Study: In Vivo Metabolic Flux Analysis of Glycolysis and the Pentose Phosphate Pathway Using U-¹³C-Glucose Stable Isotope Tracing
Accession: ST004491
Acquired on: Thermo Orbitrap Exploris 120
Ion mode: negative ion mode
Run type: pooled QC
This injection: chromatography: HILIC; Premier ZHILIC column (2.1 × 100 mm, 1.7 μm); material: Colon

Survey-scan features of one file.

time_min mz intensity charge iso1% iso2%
6.23 846.0479 8.7e4 1 34 -
6.23 899.9789 7.8e4 1 35 -
6.23 947.1143 5.0e4 - - -
6.23 950.0403 4.1e4 - - -
6.23 801.9996 3.6e4 - - -
6.23 761.9587 3.4e4 - - -
6.23 674.2421 3.2e4 1 45 -
6.23 448.0036 3.1e4 - - -
6.23 635.0156 2.8e4 - - -
6.23 777.9325 2.7e4 - - -
6.23 695.9301 2.7e4 - - -
6.23 966.0135 2.4e4 - - -
6.23 981.9811 2.3e4 - - -
6.23 1023.1091 2.2e4 - - -
6.23 959.9954 2.1e4 - - -
6.23 646.0047 2.1e4 - - -
6.23 745.9865 2.0e4 - - -
6.24 642.0010 1.7e5 1 20 -
6.24 925.1335 1.5e5 1 25 -
6.24 657.9749 1.3e5 1 25 -
6.24 877.9981 1.2e5 1 32 -
6.24 753.0575 9.4e4 2 48 -
6.24 417.0695 8.6e4 - - -
6.24 928.0585 7.3e4 1 28 -
6.24 444.0323 6.4e4 - - -
6.24 956.0695 6.2e4 - - -
6.24 841.9932 5.1e4 - - -
6.24 786.0316 4.9e4 1 29 -
6.24 433.0432 3.9e4 - - -
6.24 820.0431 3.7e4 - - -
6.24 990.0137 3.4e4 1 96 -
6.24 963.0886 3.3e4 - - -
6.24 645.4837 2.8e4 - - -
6.24 772.0337 2.5e4 - - -
6.24 703.0239 2.5e4 - - -
6.24 692.0352 2.3e4 - - -
6.24 739.9725 2.3e4 - - -
6.24 824.0582 1.6e5 1 37 26
6.24 1025.0060 5.5e4 2 65 -
6.24 653.4709 3.7e4 - - -
6.24 1017.5205 3.3e4 - - -
6.24 944.0219 2.4e4 - - -
6.24 444.9742 2.2e4 - - -
6.24 702.4557 2.0e4 - - -
6.25 562.4747 1.1e5 2 50 -
6.25 642.4784 1.1e5 - - -
6.25 634.4906 1.0e5 2 68 -
6.25 895.4486 9.2e4 2 91 -
6.25 887.4611 9.0e4 2 64 -
6.25 631.4865 6.4e4 2 46 -
6.25 604.0691 4.6e4 - - -
6.25 573.4672 4.5e4 - - -
6.25 581.4550 4.5e4 - - -
6.25 642.9767 4.1e4 - - -
6.25 761.0437 3.7e4 - - -
6.25 1006.5269 2.9e4 - - -
6.25 730.9090 2.8e4 - - -
6.25 592.4456 2.6e4 - - -
6.25 606.9089 2.2e4 - - -
6.25 567.9265 2.1e4 - - -
6.26 526.9247 1.3e5 - - -
6.26 876.4700 1.2e5 2 84 -
6.26 506.9274 6.7e4 - - -
6.26 505.4592 5.9e4 - - -
6.26 406.9921 5.2e4 - - -
6.26 558.8709 4.9e4 - - -
6.26 608.9162 4.8e4 - - -
6.26 461.9241 4.8e4 - - -
6.26 906.4403 4.6e4 2 75 -
6.26 522.9408 4.1e4 - - -
6.26 598.9023 3.8e4 - - -
6.26 848.3135 3.2e4 - - -
6.26 990.3275 2.2e4 - - -
6.26 549.9393 2.1e4 - - -
6.27 392.9028 2.4e5 1 21 14
6.27 1026.8556 1.9e5 1 27 25
6.27 765.8947 1.7e5 1 31 -
6.27 757.9059 1.7e5 1 45 -
6.27 512.9216 1.5e5 2 40 -
6.27 546.8649 1.3e5 1 29 -
6.27 624.8880 1.3e5 1 28 19
6.27 542.8863 1.3e5 1 25 15
6.27 879.0545 1.2e5 - - -
6.27 505.4335 1.1e5 1 31 -
6.27 999.8896 9.2e4 2 62 -
6.27 1007.8788 8.2e4 2 70 -
6.27 989.3983 8.0e4 - - -
6.27 666.0259 7.9e4 - - -
6.27 688.0018 7.6e4 1 29 -
6.27 901.0305 7.3e4 - - -
6.27 584.8972 7.1e4 - - -
6.27 768.8978 6.7e4 - - -
6.27 766.3937 6.6e4 2 80 -
6.27 1029.8571 6.6e4 2 74 -
6.27 464.9508 6.0e4 - - -
6.27 650.0628 5.4e4 - - -
6.27 774.8828 5.1e4 2 56 -
6.27 787.8752 4.8e4 - - -
6.27 773.8831 4.7e4 - - -
6.27 1011.9302 4.2e4 - - -
